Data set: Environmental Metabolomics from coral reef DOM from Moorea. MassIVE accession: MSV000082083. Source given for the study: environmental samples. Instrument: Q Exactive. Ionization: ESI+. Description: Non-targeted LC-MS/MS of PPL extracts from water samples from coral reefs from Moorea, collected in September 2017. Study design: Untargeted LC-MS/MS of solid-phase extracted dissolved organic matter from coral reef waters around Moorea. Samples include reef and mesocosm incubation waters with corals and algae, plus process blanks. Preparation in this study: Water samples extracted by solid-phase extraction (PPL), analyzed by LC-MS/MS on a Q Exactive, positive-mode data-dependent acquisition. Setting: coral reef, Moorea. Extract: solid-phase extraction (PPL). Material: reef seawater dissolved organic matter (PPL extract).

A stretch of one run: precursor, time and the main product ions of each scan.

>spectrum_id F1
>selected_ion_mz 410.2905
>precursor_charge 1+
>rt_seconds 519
79.055   171
81.070   333
91.054   202
93.070   377
95.086   265
99.044   167
105.070   186
107.086   330
109.101   177
119.086   276
121.101   239
131.086   211
133.101   376
135.117   171
145.101   224
147.117   219
149.096   145
151.112   199
187.148   171
315.160   144
343.190   143
360.254   567
361.167   238
375.181   147
378.266   144
392.280   1000
393.190   149
410.293   708
$$$$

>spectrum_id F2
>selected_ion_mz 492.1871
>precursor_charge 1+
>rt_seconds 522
89.060   81
149.024   704
163.039   1000
189.055   53
193.050   84
207.065   579
221.081   463
251.091   78
295.118   159
457.150   58
$$$$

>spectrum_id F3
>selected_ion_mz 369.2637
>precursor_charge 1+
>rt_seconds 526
79.054   240
81.070   567
91.054   234
93.070   538
95.086   445
105.070   345
107.086   477
109.101   221
119.086   370
121.065   215
121.101   290
123.080   313
131.086   334
133.101   303
135.117   326
143.086   221
145.101   385
147.117   226
151.076   261
157.101   256
159.117   266
161.096   250
171.117   221
173.096   227
203.107   216
217.123   227
259.133   276
369.259   1000
$$$$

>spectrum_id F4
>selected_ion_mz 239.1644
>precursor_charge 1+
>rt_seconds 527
79.054   269
81.070   415
85.065   1000
91.054   305
93.070   517
95.086   186
97.065   205
105.070   531
107.086   165
109.065   162
111.081   655
113.060   370
119.086   362
131.086   281
133.101   671
135.081   182
147.080   195
147.117   363
157.101   179
161.096   143
161.133   224
175.112   350
177.128   129
179.107   200
203.144   141
207.138   183
221.154   171
239.165   335
$$$$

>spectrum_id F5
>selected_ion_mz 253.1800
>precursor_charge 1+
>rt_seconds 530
81.070   76
85.065   84
91.054   41
93.070   49
95.049   888
95.086   64
105.070   73
107.049   199
107.086   61
109.065   57
119.086   90
121.101   106
127.075   1000
133.101   81
145.101   61
147.117   78
157.101   59
161.133   51
163.112   47
175.112   63
185.096   61
185.133   50
193.123   42
203.107   63
203.143   66
221.118   92
221.154   82
239.128   134
$$$$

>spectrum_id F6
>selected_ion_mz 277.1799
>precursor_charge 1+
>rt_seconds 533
81.070   134
93.070   55
95.086   52
105.070   49
107.086   62
109.065   69
109.101   42
111.044   135
119.086   64
121.101   52
125.060   46
133.101   63
135.081   46
135.117   45
137.060   1000
145.101   43
147.117   80
149.096   59
157.102   58
161.096   73
171.117   52
175.112   83
199.112   51
203.179   61
217.122   71
231.174   88
259.170   41
277.179   310
$$$$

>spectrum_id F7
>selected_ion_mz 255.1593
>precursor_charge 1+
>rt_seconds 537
81.070   218
93.070   156
95.086   202
107.086   333
109.101   128
111.044   239
113.060   115
119.086   118
121.101   252
125.096   110
135.080   158
135.117   129
137.096   120
145.102   116
149.096   97
149.133   242
153.091   100
159.117   295
163.112   109
163.148   143
177.128   538
181.086   107
195.102   159
195.138   597
205.123   107
223.133   274
241.144   1000
255.160   210
$$$$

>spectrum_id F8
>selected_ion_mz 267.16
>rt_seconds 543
81.070   187
85.065   164
93.070   159
95.086   150
105.070   150
107.086   154
109.101   120
119.086   228
121.065   120
121.101   140
133.101   216
135.080   105
137.060   126
147.081   139
147.117   273
157.101   145
161.133   212
171.117   150
175.076   118
175.112   256
189.128   396
193.122   106
207.138   689
217.123   260
235.133   1000
249.148   190
253.143   122
267.160   419
$$$$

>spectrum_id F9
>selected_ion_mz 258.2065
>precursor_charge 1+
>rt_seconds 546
81.070   90
83.086   70
93.070   36
95.086   78
97.101   55
107.086   76
121.101   66
163.148   219
173.133   78
180.175   228
181.159   104
198.185   38
208.170   52
226.181   1000
$$$$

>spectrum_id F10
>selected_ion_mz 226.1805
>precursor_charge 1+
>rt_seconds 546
79.055   44
81.070   210
83.086   204
84.960   70
91.054   38
93.070   102
95.086   203
97.065   60
97.101   118
100.076   52
107.086   158
109.101   54
110.097   42
111.081   75
114.091   43
121.101   132
124.112   80
131.085   55
135.117   38
138.128   68
162.008   78
163.148   295
173.133   91
180.175   628
181.159   106
198.185   71
208.170   83
226.180   1000
$$$$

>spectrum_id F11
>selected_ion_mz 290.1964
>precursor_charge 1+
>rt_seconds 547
83.049   32
109.101   79
111.044   209
111.081   45
115.039   34
121.101   41
135.117   75
145.101   51
147.117   37
149.096   31
153.128   186
163.112   304
173.096   69
181.122   393
191.107   511
209.117   250
227.128   1000
241.144   411
$$$$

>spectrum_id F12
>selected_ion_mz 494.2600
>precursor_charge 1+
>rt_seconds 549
81.070   95
83.049   832
87.044   413
93.070   93
95.086   84
99.044   121
101.060   581
107.086   87
109.101   82
115.075   276
119.071   186
121.101   82
125.096   72
133.101   71
151.076   66
155.070   1000
169.086   388
173.082   296
187.097   145
205.107   136
212.237   205
255.123   71
259.117   110
273.133   128
291.144   80
305.160   105
447.349   94
459.248   74
$$$$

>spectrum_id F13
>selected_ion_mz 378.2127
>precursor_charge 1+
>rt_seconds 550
111.044   258
115.075   83
129.055   62
143.070   100
161.081   44
201.112   1000
$$$$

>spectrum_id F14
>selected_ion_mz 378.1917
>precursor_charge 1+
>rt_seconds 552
81.070   63
83.049   53
91.054   71
93.070   49
95.086   46
99.044   214
105.070   51
107.049   54
107.086   57
109.029   156
109.065   122
111.044   147
115.076   53
119.086   49
129.019   107
129.055   53
135.044   116
135.081   52
137.060   1000
143.070   65
163.076   390
181.086   182
201.112   566
225.112   123
329.138   53
329.174   50
343.191   81
361.165   98
$$$$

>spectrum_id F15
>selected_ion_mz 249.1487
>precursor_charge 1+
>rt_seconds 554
79.054   77
81.070   136
93.070   41
95.086   52
105.070   41
107.086   146
109.065   83
111.044   93
119.086   56
125.060   45
133.101   54
135.080   48
137.060   1000
143.086   38
147.081   36
147.117   43
151.075   41
157.101   43
161.096   49
175.112   51
175.148   53
185.133   77
189.128   54
203.143   65
213.128   53
217.123   47
231.138   47
249.149   107
$$$$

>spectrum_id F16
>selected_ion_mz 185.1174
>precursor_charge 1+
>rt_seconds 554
79.054   228
81.070   153
83.049   42
83.086   405
91.054   30
93.070   104
97.101   1000
107.086   360
111.081   37
125.096   510
135.080   92
$$$$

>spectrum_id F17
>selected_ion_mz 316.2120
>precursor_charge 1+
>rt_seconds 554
81.070   40
95.086   31
107.086   86
111.044   70
125.060   34
137.060   593
175.148   50
185.133   68
203.143   101
213.128   81
221.154   67
231.138   57
249.149   432
267.159   1000
281.175   117
$$$$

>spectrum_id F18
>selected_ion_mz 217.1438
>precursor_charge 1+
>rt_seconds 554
79.054   74
81.070   50
83.086   176
93.070   69
97.101   688
107.086   296
125.096   1000
135.080   243
153.091   197
157.122   88
171.102   38
185.117   31
203.128   505
$$$$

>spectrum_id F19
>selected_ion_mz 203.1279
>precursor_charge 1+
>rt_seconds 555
79.054   73
81.070   61
83.086   205
93.070   70
97.101   790
107.086   306
125.096   1000
135.081   205
153.091   149
157.123   64
171.102   39
203.128   280
$$$$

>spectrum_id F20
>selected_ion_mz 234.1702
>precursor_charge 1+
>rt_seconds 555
83.086   72
97.101   311
107.086   143
125.096   553
135.081   153
153.091   153
157.123   74
171.102   31
185.117   61
203.128   1000
217.144   67
$$$$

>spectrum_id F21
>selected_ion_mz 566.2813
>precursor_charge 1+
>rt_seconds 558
87.044   259
99.044   35
101.060   112
107.086   36
109.065   30
119.070   87
133.101   41
137.096   30
155.070   1000
173.081   208
187.097   45
191.092   32
205.107   109
230.248   92
241.107   113
259.118   230
291.144   125
345.156   65
377.182   62
447.346   42
484.205   35
566.276   35
$$$$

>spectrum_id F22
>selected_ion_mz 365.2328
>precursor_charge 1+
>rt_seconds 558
79.054   434
81.070   1000
91.054   496
93.070   825
95.086   588
97.065   528
105.070   694
107.086   641
109.065   519
119.086   660
121.101   445
131.085   459
133.101   499
137.060   492
139.076   574
143.086   474
145.101   520
147.117   426
157.101   566
159.117   465
171.117   517
185.097   448
185.133   536
213.127   449
287.164   470
291.123   559
315.196   527
365.231   448
$$$$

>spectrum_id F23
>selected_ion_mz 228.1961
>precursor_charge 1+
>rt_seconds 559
79.054   51
81.070   412
83.086   367
85.065   57
91.054   59
93.070   126
95.086   1000
97.065   90
97.101   268
105.070   73
107.086   79
109.101   655
111.080   105
111.117   46
119.086   192
121.101   58
123.080   53
123.117   83
133.101   231
135.117   68
137.096   91
147.117   130
149.133   80
151.148   115
175.148   695
193.159   276
211.169   84
228.196   110
$$$$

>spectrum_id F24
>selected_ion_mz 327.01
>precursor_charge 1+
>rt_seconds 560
98.984   1000
174.992   180
$$$$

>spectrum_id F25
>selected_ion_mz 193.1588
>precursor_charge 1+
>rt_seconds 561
79.054   154
81.070   307
91.054   243
93.070   277
95.086   433
97.065   106
105.070   345
107.086   267
109.065   79
109.101   250
111.081   81
119.049   305
119.086   603
120.053   412
121.101   168
133.065   148
133.101   678
135.117   195
137.060   103
137.096   105
147.080   277
147.117   338
149.133   188
151.076   93
165.091   103
175.113   98
175.148   938
193.159   1000
$$$$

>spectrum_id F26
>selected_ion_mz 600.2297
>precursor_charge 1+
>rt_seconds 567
85.029   43
113.023   437
149.024   46
171.065   1000
189.076   45
247.118   102
$$$$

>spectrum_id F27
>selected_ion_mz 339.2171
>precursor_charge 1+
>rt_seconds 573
79.054   183
81.070   128
93.070   102
95.086   108
97.065   201
107.086   251
109.065   447
109.101   111
111.081   699
119.086   120
121.101   100
125.060   235
143.070   1000
145.101   138
147.117   311
157.086   152
159.117   99
163.112   130
165.128   858
175.097   367
187.112   226
191.107   541
201.127   91
233.117   333
243.175   371
261.186   94
289.180   486
321.207   188
$$$$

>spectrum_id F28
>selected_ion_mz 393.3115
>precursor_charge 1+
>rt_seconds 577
81.070   173
85.065   86
91.054   86
93.070   140
95.086   137
105.070   127
107.086   133
109.065   102
109.101   114
119.086   117
121.101   95
131.086   104
133.101   123
145.101   117
147.117   100
157.102   105
159.118   95
161.096   116
171.117   103
209.095   89
213.128   88
241.123   104
255.136   89
301.141   98
343.275   597
361.199   104
375.301   721
393.306   1000
$$$$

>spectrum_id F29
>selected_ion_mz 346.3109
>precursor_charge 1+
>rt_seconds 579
81.070   17
83.086   19
91.054   16
93.070   21
95.086   25
100.112   30
105.070   14
107.085   19
109.101   16
114.128   168
115.039   23
119.085   23
121.101   18
131.086   15
135.081   45
135.117   20
145.101   14
149.096   17
163.111   19
167.107   41
199.133   56
233.190   201
234.185   27
247.204   20
284.294   30
310.250   13
328.299   40
346.311   1000
$$$$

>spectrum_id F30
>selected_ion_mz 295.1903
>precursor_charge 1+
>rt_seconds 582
81.070   78
93.070   36
95.086   46
107.086   42
109.065   45
109.101   38
111.044   148
121.101   89
123.117   39
125.060   42
133.101   51
137.060   1000
147.117   41
149.096   51
151.076   34
161.096   80
163.112   33
175.112   55
179.107   31
189.092   32
189.164   107
199.148   59
207.175   38
217.159   154
235.169   128
245.154   52
263.164   232
281.175   612
$$$$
